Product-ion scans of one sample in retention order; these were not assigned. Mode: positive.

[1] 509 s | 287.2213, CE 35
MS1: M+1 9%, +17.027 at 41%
peak_list = [(270.791, 11), (268.830, 100), (246.929, 11), (246.106, 9), (245.259, 10), (241.275, 29), (231.144, 17), (225.024, 35), (198.836, 14), (187.130, 16)]

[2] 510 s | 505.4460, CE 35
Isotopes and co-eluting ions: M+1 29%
peak_list = [(497.055, 67), (460.235, 73), (445.965, 80), (371.037, 100), (233.061, 76), (175.054, 67)]

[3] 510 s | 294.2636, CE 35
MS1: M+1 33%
peak_list = [(277.068, 3), (276.087, 8), (252.934, 11), (249.052, 100), (234.201, 2)]

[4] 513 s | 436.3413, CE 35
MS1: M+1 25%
peak_list = [(422.199, 5), (420.306, 7), (410.043, 6), (395.391, 6), (392.157, 100), (391.398, 44), (363.211, 4), (333.102, 4)]

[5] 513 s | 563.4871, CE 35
peak_list = [(505.492, 68), (371.362, 66), (313.361, 100), (197.022, 85), (195.095, 81), (174.856, 57)]

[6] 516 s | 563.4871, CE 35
peak_list = [(546.159, 62), (544.418, 100), (527.366, 50), (518.028, 66), (483.874, 61), (391.704, 83), (383.350, 50), (323.206, 61)]

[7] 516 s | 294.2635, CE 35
peak_list = [(276.003, 6), (253.810, 6), (252.995, 4), (249.096, 100)]

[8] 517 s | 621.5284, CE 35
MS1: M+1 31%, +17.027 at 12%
peak_list = [(603.465, 66), (469.592, 100), (254.934, 80)]

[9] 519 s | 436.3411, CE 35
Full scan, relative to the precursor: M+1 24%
peak_list = [(391.022, 100)]

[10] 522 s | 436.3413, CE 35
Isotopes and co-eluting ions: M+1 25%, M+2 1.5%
peak_list = [(395.089, 3), (391.193, 100)]

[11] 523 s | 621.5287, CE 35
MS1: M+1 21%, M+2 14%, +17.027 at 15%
peak_list = [(609.956, 57), (602.843, 33), (585.295, 36), (426.904, 47), (313.209, 100)]

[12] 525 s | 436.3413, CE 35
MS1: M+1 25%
peak_list = [(417.879, 3), (391.004, 100), (148.995, 3)]

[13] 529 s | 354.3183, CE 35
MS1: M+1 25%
peak_list = [(335.985, 7), (333.892, 3), (331.112, 51), (326.395, 77), (313.240, 100), (307.973, 4), (295.166, 5)]

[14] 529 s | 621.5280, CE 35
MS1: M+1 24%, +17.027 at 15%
peak_list = [(313.171, 100), (254.878, 73)]

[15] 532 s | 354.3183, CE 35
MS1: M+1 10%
peak_list = [(336.134, 5), (331.089, 54), (318.141, 3), (313.211, 100), (309.317, 3), (294.997, 3), (175.006, 2), (166.980, 3)]

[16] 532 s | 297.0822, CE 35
peak_list = [(281.062, 100), (279.114, 14), (255.881, 5), (239.180, 2)]

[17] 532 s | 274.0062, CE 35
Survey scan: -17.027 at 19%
peak_list = [(256.210, 48), (255.232, 90), (251.310, 15), (245.181, 45), (243.962, 10), (232.946, 100), (221.923, 14), (216.008, 18), (189.144, 15), (161.008, 17)]

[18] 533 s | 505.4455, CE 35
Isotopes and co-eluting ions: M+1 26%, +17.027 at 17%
peak_list = [(482.000, 67), (401.254, 47), (393.002, 37), (328.089, 33), (312.897, 40), (310.301, 36), (283.086, 40), (255.094, 100), (251.298, 57)]

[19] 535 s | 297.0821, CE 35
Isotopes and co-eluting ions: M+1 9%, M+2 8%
peak_list = [(281.096, 100), (279.283, 11), (256.002, 6), (239.058, 4)]

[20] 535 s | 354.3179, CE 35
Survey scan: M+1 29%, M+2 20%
peak_list = [(333.149, 2), (331.140, 50), (326.406, 44), (313.270, 100), (295.305, 7)]

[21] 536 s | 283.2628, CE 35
peak_list = [(267.083, 20), (265.105, 100), (247.255, 40), (241.962, 14), (177.163, 33), (149.145, 24), (135.137, 18), (133.010, 54), (109.034, 17), (88.928, 14)]

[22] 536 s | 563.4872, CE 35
peak_list = [(548.829, 100), (546.297, 34), (467.500, 44), (314.305, 70), (313.685, 39)]

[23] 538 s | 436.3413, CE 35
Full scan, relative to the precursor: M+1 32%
peak_list = [(425.149, 5), (414.205, 4), (392.105, 100), (378.111, 3), (365.360, 3), (315.341, 3), (283.266, 3), (260.818, 5), (179.202, 4), (167.965, 4)]

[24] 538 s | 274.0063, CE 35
peak_list = [(264.933, 76), (255.084, 74), (254.094, 42), (246.179, 47), (244.933, 39), (233.023, 100), (229.093, 39), (228.240, 39), (189.243, 53), (184.968, 75)]

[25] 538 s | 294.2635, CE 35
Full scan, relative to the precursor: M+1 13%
peak_list = [(284.950, 3), (275.996, 8), (253.877, 7), (252.760, 11), (249.120, 100)]

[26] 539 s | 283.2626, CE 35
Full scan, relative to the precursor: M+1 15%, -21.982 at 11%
peak_list = [(267.093, 29), (265.148, 100), (247.309, 49), (239.085, 12), (195.056, 18), (177.062, 24), (134.995, 18), (132.971, 27), (120.938, 9), (89.012, 14)]

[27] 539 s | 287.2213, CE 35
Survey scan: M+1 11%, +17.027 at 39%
peak_list = [(278.210, 24), (269.249, 100), (247.101, 11), (245.931, 13), (242.190, 16), (241.053, 17), (203.084, 30), (199.089, 10), (163.049, 17), (124.856, 20)]

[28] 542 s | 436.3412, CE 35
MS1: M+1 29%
peak_list = [(419.436, 15), (395.981, 13), (393.346, 7), (392.038, 100), (391.193, 36), (375.209, 6), (347.848, 6), (283.944, 6), (225.214, 6), (219.149, 4)]

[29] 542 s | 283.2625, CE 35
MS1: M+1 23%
peak_list = [(268.175, 14), (267.140, 30), (265.175, 100), (247.193, 26), (242.066, 10), (177.056, 49), (135.101, 24), (133.008, 58), (94.970, 9), (88.989, 24)]

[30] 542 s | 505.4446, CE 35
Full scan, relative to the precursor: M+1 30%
peak_list = [(487.180, 43), (460.525, 26), (431.026, 46), (312.956, 100), (255.199, 46)]

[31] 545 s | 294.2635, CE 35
peak_list = [(282.120, 3), (280.209, 3), (279.002, 5), (275.974, 4), (253.876, 7), (252.999, 17), (249.141, 100)]

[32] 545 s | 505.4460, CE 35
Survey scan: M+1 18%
peak_list = [(460.316, 100), (312.783, 65), (254.982, 85)]

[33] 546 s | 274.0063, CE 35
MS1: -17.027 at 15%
peak_list = [(257.103, 58), (255.808, 48), (253.175, 100), (247.145, 27), (233.050, 56), (214.936, 25), (209.890, 21), (177.100, 21), (154.994, 23), (119.029, 18)]

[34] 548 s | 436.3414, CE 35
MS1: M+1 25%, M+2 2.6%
peak_list = [(423.729, 3), (391.009, 100), (278.753, 2)]

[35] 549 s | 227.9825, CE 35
peak_list = [(210.135, 3), (186.977, 100)]

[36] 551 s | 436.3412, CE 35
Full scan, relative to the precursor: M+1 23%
peak_list = [(391.172, 100)]

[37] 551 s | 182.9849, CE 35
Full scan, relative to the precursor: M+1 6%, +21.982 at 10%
peak_list = [(141.832, 100)]

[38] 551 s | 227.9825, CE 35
peak_list = [(215.929, 3), (210.221, 3), (209.096, 3), (186.872, 100)]

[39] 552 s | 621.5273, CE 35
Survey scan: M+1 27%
peak_list = [(426.721, 86), (369.677, 79), (313.211, 100), (269.002, 100)]

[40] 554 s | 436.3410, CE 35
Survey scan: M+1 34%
peak_list = [(431.089, 2), (418.252, 4), (404.048, 2), (395.216, 6), (391.006, 100), (331.991, 2)]

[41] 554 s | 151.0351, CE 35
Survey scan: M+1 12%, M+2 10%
peak_list = [(132.961, 5), (127.891, 100), (88.985, 6)]

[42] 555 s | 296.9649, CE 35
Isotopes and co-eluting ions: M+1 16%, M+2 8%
peak_list = [(281.192, 32), (279.251, 5), (273.251, 5), (255.881, 100), (251.226, 6), (200.779, 2), (182.949, 8)]

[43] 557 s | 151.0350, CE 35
peak_list = [(127.803, 5), (109.850, 100)]

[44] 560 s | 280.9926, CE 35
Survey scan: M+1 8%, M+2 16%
peak_list = [(265.087, 58), (262.243, 3), (259.934, 3), (257.811, 5), (239.820, 100)]

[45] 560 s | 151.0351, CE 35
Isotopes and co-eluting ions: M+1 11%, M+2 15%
peak_list = [(127.780, 5), (109.844, 100)]

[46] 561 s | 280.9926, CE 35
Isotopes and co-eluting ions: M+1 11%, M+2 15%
peak_list = [(265.001, 64), (263.081, 4), (251.115, 2), (239.853, 100), (234.998, 6)]

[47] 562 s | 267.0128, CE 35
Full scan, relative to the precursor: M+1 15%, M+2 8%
peak_list = [(243.907, 14), (225.868, 100)]

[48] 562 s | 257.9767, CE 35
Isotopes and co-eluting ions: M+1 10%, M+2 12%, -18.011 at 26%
peak_list = [(241.989, 4), (240.078, 13), (238.880, 6), (234.996, 19), (216.911, 100), (214.166, 4), (212.013, 22), (211.168, 7), (198.977, 81), (185.022, 4)]

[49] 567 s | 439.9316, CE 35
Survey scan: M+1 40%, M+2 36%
peak_list = [(428.342, 45), (421.334, 33), (415.863, 45), (415.028, 26), (411.748, 25), (396.377, 36), (394.370, 91), (393.390, 82), (383.984, 52), (325.988, 100)]

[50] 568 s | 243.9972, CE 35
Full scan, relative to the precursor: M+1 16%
peak_list = [(226.023, 40), (225.260, 15), (220.853, 13), (215.876, 5), (202.924, 100), (200.128, 7), (198.095, 26), (184.894, 80), (183.971, 11), (145.067, 3)]

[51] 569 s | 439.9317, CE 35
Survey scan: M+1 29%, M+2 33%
peak_list = [(434.382, 34), (422.226, 54), (419.675, 55), (410.868, 26), (393.225, 60), (377.888, 28), (367.032, 38), (343.708, 37), (325.967, 100), (215.003, 40)]

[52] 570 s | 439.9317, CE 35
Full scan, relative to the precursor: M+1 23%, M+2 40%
peak_list = [(431.150, 21), (419.212, 49), (399.021, 41), (393.679, 22), (385.069, 38), (383.977, 30), (367.187, 27), (366.129, 31), (325.955, 100), (325.059, 75)]

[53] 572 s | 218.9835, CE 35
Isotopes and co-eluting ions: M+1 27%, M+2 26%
peak_list = [(200.878, 100), (191.033, 6), (174.914, 3), (172.998, 44)]

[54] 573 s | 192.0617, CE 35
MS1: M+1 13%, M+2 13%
peak_list = [(174.056, 39), (171.065, 100), (163.977, 48), (163.094, 48), (156.136, 39), (149.095, 42), (147.869, 39), (147.032, 39), (146.146, 54), (134.920, 39)]

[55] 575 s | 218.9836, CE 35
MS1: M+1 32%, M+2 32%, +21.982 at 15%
peak_list = [(200.940, 100), (191.046, 4), (173.015, 28)]

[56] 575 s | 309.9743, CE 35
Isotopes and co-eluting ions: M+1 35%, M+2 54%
peak_list = [(301.112, 4), (292.089, 4), (291.317, 8), (286.694, 14), (283.039, 4), (281.065, 5), (268.992, 100), (265.946, 18), (264.003, 11), (263.159, 4)]

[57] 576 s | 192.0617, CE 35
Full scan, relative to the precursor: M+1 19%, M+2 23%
peak_list = [(183.162, 69), (180.079, 100), (171.566, 28), (170.904, 66)]

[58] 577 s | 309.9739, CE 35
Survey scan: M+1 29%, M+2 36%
peak_list = [(296.971, 4), (286.194, 6), (268.903, 100), (266.883, 15), (266.054, 17), (265.000, 8), (264.114, 12), (263.271, 11), (183.166, 4), (134.974, 4)]

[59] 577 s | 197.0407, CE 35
peak_list = [(179.046, 19), (174.918, 8), (173.964, 16), (169.173, 10), (168.196, 8), (167.069, 8), (155.961, 100), (152.922, 19), (140.874, 10), (99.054, 9)]

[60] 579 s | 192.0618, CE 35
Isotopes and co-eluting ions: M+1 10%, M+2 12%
peak_list = [(155.984, 100), (151.030, 53), (149.971, 48), (135.097, 25)]

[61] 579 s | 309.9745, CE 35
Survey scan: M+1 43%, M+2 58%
peak_list = [(286.951, 10), (286.319, 16), (282.018, 11), (281.046, 8), (280.114, 8), (269.046, 100), (266.954, 17), (266.067, 19), (264.040, 12), (263.162, 7)]

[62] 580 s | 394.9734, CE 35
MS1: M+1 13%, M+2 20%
peak_list = [(377.313, 74), (367.062, 29), (359.044, 34), (353.143, 77), (351.066, 38), (338.165, 100), (337.248, 30), (320.874, 27), (313.872, 50), (231.172, 35)]

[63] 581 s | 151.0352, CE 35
peak_list = [(127.895, 5), (109.848, 100)]

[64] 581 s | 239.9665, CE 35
peak_list = [(216.819, 11), (198.907, 100)]

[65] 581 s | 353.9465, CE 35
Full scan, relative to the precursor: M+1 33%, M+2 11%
peak_list = [(326.335, 18), (313.032, 37), (309.862, 12), (279.922, 10), (258.999, 6), (257.967, 26), (256.986, 17), (241.031, 23), (239.903, 100), (238.924, 76)]

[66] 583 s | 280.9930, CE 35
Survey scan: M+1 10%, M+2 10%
peak_list = [(265.032, 100), (253.077, 10), (250.810, 2), (249.128, 7), (239.987, 13), (239.233, 4), (236.907, 5), (235.207, 4), (234.008, 3), (182.151, 3)]

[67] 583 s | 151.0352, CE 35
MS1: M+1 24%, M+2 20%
peak_list = [(127.874, 5), (109.827, 100)]

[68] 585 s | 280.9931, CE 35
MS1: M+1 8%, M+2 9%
peak_list = [(264.995, 100), (252.788, 7), (249.022, 6), (240.098, 11), (239.100, 4), (237.236, 6), (235.269, 5)]

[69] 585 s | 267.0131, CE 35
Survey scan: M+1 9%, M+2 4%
peak_list = [(225.832, 100)]

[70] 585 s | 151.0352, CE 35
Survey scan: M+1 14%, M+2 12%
peak_list = [(127.838, 5), (109.836, 100)]

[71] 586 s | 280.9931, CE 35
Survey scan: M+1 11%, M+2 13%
peak_list = [(267.133, 3), (265.096, 100), (263.096, 2), (252.831, 10), (249.067, 4), (240.041, 5), (239.272, 4), (237.145, 2), (235.125, 6), (223.986, 2)]

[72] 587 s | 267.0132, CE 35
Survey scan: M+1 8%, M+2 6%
peak_list = [(243.787, 17), (225.846, 100)]

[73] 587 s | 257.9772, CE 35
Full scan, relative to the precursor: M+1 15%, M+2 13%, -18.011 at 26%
peak_list = [(240.044, 15), (239.252, 6), (230.268, 3), (225.885, 4), (216.990, 41), (214.114, 3), (212.019, 6), (211.182, 5), (198.959, 100), (168.914, 3)]

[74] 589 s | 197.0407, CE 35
peak_list = [(179.186, 9), (175.106, 40), (173.868, 17), (155.994, 100), (155.056, 15), (152.992, 32), (151.047, 29), (138.993, 13), (137.945, 11), (119.091, 15)]

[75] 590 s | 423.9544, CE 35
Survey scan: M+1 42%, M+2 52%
peak_list = [(414.403, 5), (400.999, 6), (400.382, 21), (382.947, 100), (377.463, 5), (327.720, 6), (311.059, 8), (310.000, 37), (308.853, 12)]

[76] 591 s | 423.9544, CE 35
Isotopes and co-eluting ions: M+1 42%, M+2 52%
peak_list = [(402.451, 19), (384.972, 100), (383.872, 23), (379.039, 7), (368.146, 4), (329.800, 3), (313.023, 72), (312.081, 19), (311.071, 9), (198.972, 9)]

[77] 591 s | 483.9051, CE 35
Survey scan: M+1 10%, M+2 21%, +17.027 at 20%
peak_list = [(455.922, 19), (388.836, 14), (387.939, 36), (386.875, 27), (371.922, 11), (370.918, 38), (370.026, 100), (369.032, 63), (355.038, 18), (354.026, 38)]

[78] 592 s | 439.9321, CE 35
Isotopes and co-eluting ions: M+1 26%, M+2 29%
peak_list = [(412.024, 12), (411.186, 35), (398.908, 100), (394.132, 26), (383.686, 12), (366.069, 19), (344.978, 12), (327.019, 37), (325.937, 68), (325.082, 37)]

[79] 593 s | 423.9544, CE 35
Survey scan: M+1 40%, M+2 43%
peak_list = [(402.149, 20), (385.036, 100), (384.112, 24), (383.278, 6), (379.325, 15), (312.940, 100), (311.977, 17), (311.219, 22), (309.995, 7), (198.993, 5)]

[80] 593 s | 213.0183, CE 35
peak_list = [(195.012, 66), (185.852, 25), (185.100, 12), (183.139, 46), (172.096, 10), (169.817, 51), (168.905, 80), (167.012, 100), (97.926, 10), (72.952, 9)]

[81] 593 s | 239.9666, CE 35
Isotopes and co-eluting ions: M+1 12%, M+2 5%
peak_list = [(216.791, 11), (198.949, 100)]

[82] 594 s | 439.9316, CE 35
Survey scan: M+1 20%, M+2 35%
peak_list = [(416.457, 22), (399.005, 100), (396.094, 9), (394.032, 28), (393.312, 23), (343.986, 13), (342.870, 15), (326.982, 16), (326.072, 47), (325.029, 22)]

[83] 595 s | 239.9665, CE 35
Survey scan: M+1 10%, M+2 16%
peak_list = [(216.778, 11), (198.898, 100)]

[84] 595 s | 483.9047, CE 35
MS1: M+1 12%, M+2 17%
peak_list = [(388.925, 12), (387.923, 31), (386.803, 32), (371.873, 12), (370.964, 33), (370.011, 100), (368.951, 83), (354.982, 20), (354.045, 51), (353.137, 15)]

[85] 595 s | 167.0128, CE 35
peak_list = [(125.841, 100)]

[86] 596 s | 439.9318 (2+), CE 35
peak_list = [(655.185, 8), (638.888, 21), (428.300, 11), (399.003, 100), (393.323, 12), (327.195, 8), (326.008, 21), (325.014, 22), (310.428, 8), (239.744, 20)]

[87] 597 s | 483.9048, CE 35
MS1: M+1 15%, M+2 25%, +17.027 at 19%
peak_list = [(437.324, 4), (388.950, 11), (387.860, 36), (386.853, 19), (371.904, 19), (370.995, 33), (370.028, 100), (368.869, 72), (354.989, 19), (353.944, 45)]

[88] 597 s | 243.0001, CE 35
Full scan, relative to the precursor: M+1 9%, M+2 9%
peak_list = [(225.033, 100), (222.161, 6), (218.879, 7), (202.053, 19), (200.921, 23), (198.884, 34), (196.888, 38), (183.930, 39), (183.028, 22), (171.056, 7)]

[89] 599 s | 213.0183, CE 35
peak_list = [(200.908, 25), (195.075, 26), (186.052, 29), (182.890, 94), (177.118, 14), (169.944, 100), (168.867, 52), (167.038, 61), (156.909, 51), (69.098, 13)]

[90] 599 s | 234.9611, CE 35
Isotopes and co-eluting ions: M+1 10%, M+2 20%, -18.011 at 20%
peak_list = [(217.222, 100), (198.249, 4), (193.191, 4), (189.125, 6), (179.094, 10), (163.051, 14), (160.127, 2), (146.061, 9), (122.131, 2), (71.915, 4)]

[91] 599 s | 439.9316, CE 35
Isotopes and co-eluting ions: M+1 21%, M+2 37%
peak_list = [(431.802, 20), (423.035, 42), (412.785, 38), (395.005, 76), (344.896, 47), (327.063, 100), (326.386, 35), (324.981, 25), (324.103, 18), (311.103, 24)]

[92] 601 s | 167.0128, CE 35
peak_list = [(125.827, 100)]

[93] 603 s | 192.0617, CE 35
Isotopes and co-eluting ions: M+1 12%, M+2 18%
peak_list = [(173.935, 41), (164.027, 35), (156.132, 100), (150.920, 73), (146.068, 30)]

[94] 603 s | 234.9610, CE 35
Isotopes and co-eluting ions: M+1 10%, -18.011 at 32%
peak_list = [(218.206, 3), (217.187, 100), (213.924, 5), (205.946, 2), (189.068, 26), (188.111, 4), (179.067, 56), (162.859, 12), (130.141, 6), (72.050, 3)]

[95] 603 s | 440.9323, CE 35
peak_list = [(427.001, 13), (423.003, 33), (413.336, 18), (394.775, 94), (367.280, 13), (345.031, 19), (326.955, 100), (324.678, 19), (311.043, 18), (214.843, 20)]

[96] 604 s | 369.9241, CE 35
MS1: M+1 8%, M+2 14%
peak_list = [(341.992, 37), (328.887, 100), (325.994, 73), (323.234, 29), (313.901, 25), (296.051, 39), (272.987, 22), (255.943, 65), (254.933, 68), (240.046, 33)]

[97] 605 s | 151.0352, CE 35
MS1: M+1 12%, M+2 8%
peak_list = [(127.812, 5), (109.834, 100)]

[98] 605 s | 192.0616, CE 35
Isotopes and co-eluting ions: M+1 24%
peak_list = [(179.805, 20), (173.942, 27), (173.099, 24), (172.158, 24), (170.962, 100), (164.026, 35), (156.096, 43), (151.063, 30), (147.993, 21)]

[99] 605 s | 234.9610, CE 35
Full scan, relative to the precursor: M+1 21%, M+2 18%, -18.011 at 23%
peak_list = [(218.996, 3), (217.251, 100), (213.990, 5), (212.146, 7), (205.965, 3), (189.004, 61), (179.111, 95), (177.087, 4), (172.147, 4), (162.934, 8)]

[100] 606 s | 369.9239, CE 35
peak_list = [(341.814, 50), (328.895, 100), (327.013, 37), (326.053, 64), (324.208, 27), (323.232, 43), (314.002, 19), (295.963, 42), (255.999, 79), (255.015, 50)]

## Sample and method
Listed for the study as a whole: Petroselinum crispum, blank sample
MS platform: LTQ-FT (Thermo Fisher Scientific)
This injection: tissue: shoot; treatment: cultivation shelf grown; organism: Petroselinum crispum; cultivar: Paramount
Study: LC-MS analysis of parsley
Repository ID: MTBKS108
